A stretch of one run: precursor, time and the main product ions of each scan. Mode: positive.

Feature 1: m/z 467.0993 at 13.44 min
strong (>30%): 467.101
medium (5-30%): 184.036 190.943 207.037 226.008 240.062 242.040 329.242 342.019 343.016 344.015 465.229

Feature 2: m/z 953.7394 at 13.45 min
strong (>30%): 953.744
weak (<5%): 158.967 179.002 200.953 226.952 297.298 298.297 310.926 311.314 444.270 445.336 458.283 460.261 529.426 937.544 949.827 950.818 951.821

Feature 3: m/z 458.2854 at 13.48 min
strong (>30%): 293.245 458.287
medium (5-30%): 188.033 294.248 440.276 441.280 454.216 455.219
weak (<5%): 148.954 189.036 190.942 214.084 230.083 244.095 275.236 295.256 341.018 396.252 422.266 423.270 430.293 455.188

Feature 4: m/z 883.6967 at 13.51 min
strong (>30%): 881.703 883.702
medium (5-30%): 429.159 444.270 458.288
weak (<5%): 200.953 226.952 445.273 445.336 454.216 459.288 468.235 619.333 655.351 656.347 771.669 783.690 881.545

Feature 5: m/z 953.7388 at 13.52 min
strong (>30%): 953.744
weak (<5%): 158.967 226.952 297.295 298.297 311.313 381.393 431.286 445.331 446.334 468.230 472.267 935.556 949.817

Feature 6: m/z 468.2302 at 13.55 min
strong (>30%): 468.232
medium (5-30%): 466.253
weak (<5%): 184.032 190.943 200.953 226.009 240.061 242.041 245.149 258.069 307.260 383.219

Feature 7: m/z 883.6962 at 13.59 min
strong (>30%): 881.705 883.701
medium (5-30%): 429.158 444.271 458.286 459.289 468.234 881.544
weak (<5%): 158.963 174.955 193.055 200.952 226.952 430.162 445.273 446.283 519.389 655.346 656.353 771.675 773.667 783.688

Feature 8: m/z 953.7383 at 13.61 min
strong (>30%): 953.744
weak (<5%): 179.002 200.954 226.952 237.078 263.093 277.148 297.298 311.314 381.391 458.288 529.427 697.626 715.627

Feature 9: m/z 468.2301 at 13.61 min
strong (>30%): 468.232
medium (5-30%): 466.251
weak (<5%): 184.036 190.943 200.954 226.010 240.061 241.032 242.040 383.214 384.218 448.244

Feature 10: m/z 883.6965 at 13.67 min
strong (>30%): 881.703 883.700
medium (5-30%): 444.270 458.287 881.542
weak (<5%): 226.953 410.892 429.159 430.163 445.274 459.288 460.296 468.234 519.385 546.874 655.347 656.359 771.671 772.668 783.683 867.528

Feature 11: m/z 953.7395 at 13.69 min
strong (>30%): 953.745
weak (<5%): 158.965 193.053 200.953 226.953 237.078 238.079 255.252 267.033 297.297 298.300 311.312 312.316 329.324 458.286 467.255 468.230 529.426 903.519

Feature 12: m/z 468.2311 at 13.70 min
strong (>30%): 468.232
medium (5-30%): 466.253
weak (<5%): 184.034 190.941 200.953 226.007 242.041 339.227 383.217 466.305

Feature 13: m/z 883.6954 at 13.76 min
strong (>30%): 881.704 883.700
medium (5-30%): 429.159 444.271 458.285 881.546
weak (<5%): 158.966 200.952 226.952 430.164 445.274 459.292 460.295 468.233 469.235 519.387 619.332 655.351 656.356 657.360 771.672 783.688

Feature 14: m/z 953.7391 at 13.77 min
strong (>30%): 953.743
weak (<5%): 193.018 200.953 226.951 263.093 297.297 298.300 311.313 315.309 381.392 444.268 445.335 458.285 466.254 529.428 530.429 935.549 949.818

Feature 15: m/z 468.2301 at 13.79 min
strong (>30%): 468.232
medium (5-30%): 466.252
weak (<5%): 190.944 200.954 226.009 242.040 329.173 383.217

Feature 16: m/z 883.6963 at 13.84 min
strong (>30%): 881.704 883.700
medium (5-30%): 429.162 444.271 458.286 655.353
weak (<5%): 158.966 226.952 430.161 445.273 459.289 468.232 519.389 656.353 772.663 783.690 881.545

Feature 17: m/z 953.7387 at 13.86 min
strong (>30%): 953.744
weak (<5%): 158.968 179.002 193.053 200.953 226.950 277.148 297.297 311.313 431.284 445.334 519.318 529.431 931.559 951.734

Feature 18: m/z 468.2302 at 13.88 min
strong (>30%): 468.232
medium (5-30%): 190.943 466.253
weak (<5%): 200.953 240.061 242.038 383.216

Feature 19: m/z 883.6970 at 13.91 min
strong (>30%): 881.703 883.701
medium (5-30%): 458.287 881.545
weak (<5%): 200.955 226.954 336.922 429.160 430.161 444.272 445.276 459.291 468.234 546.859 637.338 655.353 656.354 771.674 783.683

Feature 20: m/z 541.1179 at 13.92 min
strong (>30%): 541.120
medium (5-30%): 147.068 281.051 282.052 283.049
weak (<5%): 148.068 149.064 200.952 207.033 221.085 284.050 299.061 300.061 301.059 326.964 327.966 328.963 341.017 342.018 343.015 416.036 417.034

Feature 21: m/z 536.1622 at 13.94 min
strong (>30%): 281.051
medium (5-30%): 147.068 207.033 221.085 282.051 283.049 299.061 326.966 327.966 341.017 415.036
weak (<5%): 148.068 149.047 222.086 223.064 265.020 300.062 328.964 342.018 344.976 416.036 417.035

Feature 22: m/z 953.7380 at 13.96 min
strong (>30%): 953.743
weak (<5%): 158.966 193.015 193.056 194.999 200.952 226.952 267.034 277.148 297.299 311.311 312.316 336.924 431.284 445.331 458.289 478.877 530.428 531.426 614.858 697.619 949.815

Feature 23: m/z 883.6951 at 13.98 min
strong (>30%): 881.703 883.701
medium (5-30%): 444.271 458.289
weak (<5%): 200.953 226.951 267.109 429.159 445.276 459.290 468.233 469.237 478.881 520.390 521.386 529.430 655.354 656.348 771.668 773.674 783.688 881.547

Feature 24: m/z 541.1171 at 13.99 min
strong (>30%): 541.119
medium (5-30%): 147.068 200.953 281.051 282.051 283.049 327.967 328.965
weak (<5%): 190.942 207.034 208.033 221.084 223.081 224.066 266.020 284.050 299.061 301.063 341.018 342.017 416.035 468.231

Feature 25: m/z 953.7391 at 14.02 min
strong (>30%): 953.744
weak (<5%): 158.965 170.023 179.001 193.054 200.953 226.951 297.297 311.314 315.310 329.324 381.390 431.280 445.337 458.287 529.427 530.431 951.821

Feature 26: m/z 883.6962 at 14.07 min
strong (>30%): 881.705 883.702
weak (<5%): 183.014 200.954 226.952 429.161 435.293 444.271 445.271 458.285 468.241 478.879 519.386 655.351 656.350 771.673 772.673 783.689 881.546

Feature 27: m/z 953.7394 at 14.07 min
strong (>30%): 953.744
weak (<5%): 158.965 179.002 193.019 193.054 200.952 226.955 263.093 267.034 277.145 297.298 298.302 312.312 315.307 371.314 381.389 458.288 466.252 529.429 530.428 931.561 950.825

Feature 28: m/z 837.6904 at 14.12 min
strong (>30%): 837.695
medium (5-30%): 221.085 281.051 282.051 283.049 355.069 356.069 357.066 783.688 784.689 785.690
weak (<5%): 222.086 223.082 341.016 358.068 359.065 415.035 417.033 429.086 430.087 431.083 504.107

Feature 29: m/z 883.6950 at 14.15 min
strong (>30%): 881.703 883.700
medium (5-30%): 458.285
weak (<5%): 200.953 226.952 444.270 459.291 520.388 546.866 655.348 881.550

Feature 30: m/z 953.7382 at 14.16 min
strong (>30%): 953.744
weak (<5%): 179.003 193.054 194.054 200.953 226.952 267.034 297.297 298.299 311.312 312.313 329.329 417.262 432.281 458.287 472.304 529.428 682.849 716.621 949.825 950.821 951.876

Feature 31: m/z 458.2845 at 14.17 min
strong (>30%): 293.244 458.287
medium (5-30%): 188.032 190.944 294.249 422.262 440.276 441.280 454.216 455.194 455.220
weak (<5%): 148.956 216.944 232.097 275.234 341.197 396.260 398.228 423.272 430.292 456.224

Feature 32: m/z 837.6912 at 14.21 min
strong (>30%): 837.696
medium (5-30%): 221.086 281.050 355.070 356.071 783.688 784.689 785.692 786.691
weak (<5%): 179.001 200.954 223.081 226.951 239.094 266.999 282.050 283.049 341.017 357.069 358.065 417.031 444.275

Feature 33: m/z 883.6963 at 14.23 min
strong (>30%): 881.703 883.700
weak (<5%): 158.966 200.954 226.952 444.271 445.276 458.287 459.293 468.226 478.886 520.386 655.352 772.672 783.687 881.541

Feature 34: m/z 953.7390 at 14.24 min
strong (>30%): 953.743
medium (5-30%): 297.297
weak (<5%): 179.004 193.054 200.952 263.092 277.147 298.300 299.293 311.312 312.314 329.321 478.879 529.424 530.429 698.612 771.674 950.822 951.733 951.884

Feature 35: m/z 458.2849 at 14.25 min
strong (>30%): 293.245 440.276 458.286
medium (5-30%): 148.955 188.034 190.943 294.247 398.230 422.266 441.279 454.214 455.218
weak (<5%): 162.056 216.943 275.234 430.293 455.189

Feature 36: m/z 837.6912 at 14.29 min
strong (>30%): 837.696
medium (5-30%): 783.686 784.690 785.690 786.693
weak (<5%): 200.952 221.085 226.951 281.051 282.051 342.015 355.070 357.068 787.692

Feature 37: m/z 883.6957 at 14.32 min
strong (>30%): 881.703 883.701
weak (<5%): 200.954 226.951 444.271 445.277 458.287 478.878 519.389 655.344 771.669 772.671 783.687 881.535

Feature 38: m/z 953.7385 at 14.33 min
strong (>30%): 953.743
weak (<5%): 158.965 179.001 193.017 200.954 226.950 267.036 277.149 297.297 298.298 311.312 382.389 446.332 458.284 529.429 530.431 531.422 697.610 698.620 931.556 951.730 951.877

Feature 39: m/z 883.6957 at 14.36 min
strong (>30%): 881.703 883.700
weak (<5%): 180.004 183.013 226.951 444.272 458.287 459.295 519.391 538.399 655.352 771.677 772.671 773.677 881.542

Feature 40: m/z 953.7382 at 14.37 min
strong (>30%): 953.744
weak (<5%): 158.965 179.002 193.054 200.952 226.949 253.019 263.098 267.034 297.296 298.301 311.312 381.388 382.396 431.281 445.337 446.333 529.429 530.434 697.612 931.558 949.827

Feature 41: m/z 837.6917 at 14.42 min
strong (>30%): 837.695
medium (5-30%): 783.691 784.691 785.690
weak (<5%): 179.001 216.945 223.082 226.954 266.998 281.053 282.052 283.048 355.068 356.069 357.071 444.270 786.693

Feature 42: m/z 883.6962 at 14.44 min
strong (>30%): 881.704 883.701
weak (<5%): 158.966 179.000 226.952 436.304 444.272 445.335 458.287 478.880 519.387 771.672 772.686 783.693 881.549

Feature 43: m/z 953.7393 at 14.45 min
strong (>30%): 953.744
medium (5-30%): 297.296
weak (<5%): 179.002 193.054 200.953 226.952 263.088 267.035 277.147 311.313 312.316 315.308 381.387 445.336 446.336 472.304 529.428 530.431 548.441 697.615 698.833 949.826

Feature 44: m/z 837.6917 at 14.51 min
strong (>30%): 837.696
medium (5-30%): 783.689 784.693 785.691
weak (<5%): 200.952 221.085 226.952 281.051 282.052 355.066 356.070 786.691 787.698

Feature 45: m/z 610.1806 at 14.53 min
strong (>30%): 221.085 266.999 281.051 355.070 356.070
medium (5-30%): 147.068 207.033 222.086 223.083 267.999 268.997 282.052 283.049 285.010 326.966 357.068 400.984 401.984 402.983 415.036
weak (<5%): 299.062 358.068

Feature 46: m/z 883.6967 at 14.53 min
strong (>30%): 881.705 883.701
weak (<5%): 200.954 226.951 444.267 458.286 771.671 772.672 783.688 881.550 882.092

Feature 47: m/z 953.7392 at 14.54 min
strong (>30%): 953.744
weak (<5%): 179.002 193.055 200.953 226.952 241.235 297.298 298.302 311.311 315.307 329.321 371.313 381.390 431.279 433.279 445.332 446.340 529.426 530.429 548.446 951.730

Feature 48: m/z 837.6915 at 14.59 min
strong (>30%): 837.696
medium (5-30%): 783.686 784.691 785.690 786.691
weak (<5%): 179.000 200.954 221.085 226.949 282.052 355.069 356.066

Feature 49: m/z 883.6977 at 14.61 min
strong (>30%): 881.704 883.700
weak (<5%): 158.966 200.954 226.952 410.893 429.157 435.292 444.270 445.278 458.288 478.879 521.386 771.670 772.668 773.667 783.691 881.550

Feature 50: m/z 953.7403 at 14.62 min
strong (>30%): 953.744
weak (<5%): 179.002 193.054 200.952 226.951 263.097 278.149 297.296 311.312 312.313 329.323 445.333 478.878 529.425 530.429 531.429 546.872 601.484

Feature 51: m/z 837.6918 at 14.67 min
strong (>30%): 837.696
medium (5-30%): 783.688 784.691 785.693 786.688
weak (<5%): 200.954 226.951

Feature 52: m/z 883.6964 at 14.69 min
strong (>30%): 881.703 883.700
weak (<5%): 179.003 183.015 200.954 226.953 277.147 444.269 458.287 520.392 529.431 530.426 771.674 773.667 783.688

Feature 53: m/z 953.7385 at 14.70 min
strong (>30%): 953.744
weak (<5%): 179.002 193.054 200.952 226.951 277.145 297.298 298.299 299.302 311.311 315.306 431.282 445.333 519.317 529.426 530.430 531.428 697.619 698.616 950.730

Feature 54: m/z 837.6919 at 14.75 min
strong (>30%): 837.696
medium (5-30%): 783.689 784.691 785.690 786.693
weak (<5%): 179.004 200.953 226.951

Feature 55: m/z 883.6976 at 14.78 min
strong (>30%): 881.704 883.701
weak (<5%): 193.057 200.951 226.951 444.268 445.275 445.331 458.288 519.388 521.391 530.432 546.869 771.674 772.670 774.673 783.694

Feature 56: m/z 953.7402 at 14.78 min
strong (>30%): 953.745
weak (<5%): 158.967 179.002 193.019 193.053 226.950 267.036 278.146 297.297 298.300 311.312 312.314 315.309 381.389 445.334 529.430 530.429 546.863 716.631 770.676 950.819 951.723

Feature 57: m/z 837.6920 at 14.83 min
strong (>30%): 837.697
medium (5-30%): 783.687 784.689 785.690
weak (<5%): 158.965 179.001 200.952 444.269 786.693

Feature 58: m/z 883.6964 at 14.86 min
strong (>30%): 881.705 883.701
weak (<5%): 200.953 226.951 458.286 466.251 478.881 530.429 771.671 772.673 783.693

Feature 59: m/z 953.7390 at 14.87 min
strong (>30%): 953.744
weak (<5%): 179.002 193.054 200.954 226.953 253.021 267.036 277.149 297.297 298.299 299.302 311.313 315.306 432.281 435.277 446.342 529.430 530.430 590.397 601.484 698.615 949.827

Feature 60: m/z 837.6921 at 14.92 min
strong (>30%): 837.696
medium (5-30%): 783.688 784.689 785.691
weak (<5%): 179.003 200.952 784.969 786.693 787.693

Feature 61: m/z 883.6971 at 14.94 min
strong (>30%): 881.704 883.701
weak (<5%): 193.053 226.951 444.269 458.285 478.878 519.383 529.431 771.672 783.687

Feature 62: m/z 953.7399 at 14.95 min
strong (>30%): 953.744
weak (<5%): 158.965 179.003 193.053 200.952 226.951 263.094 277.145 297.295 298.301 311.314 371.316 445.331 519.318 530.429 546.871 549.439 601.487 698.615 950.722 950.830 951.732

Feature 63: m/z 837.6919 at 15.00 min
strong (>30%): 837.696
medium (5-30%): 783.688 784.691 785.693 786.691
weak (<5%): 179.002 200.953 226.953 787.685

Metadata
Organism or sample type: Streptomyces
Mass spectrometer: Bruker maXis ESI Quadrupole TOF
Extract: methanol, solid phase extraction
Medium: YPM agar
Material: agar culture extract
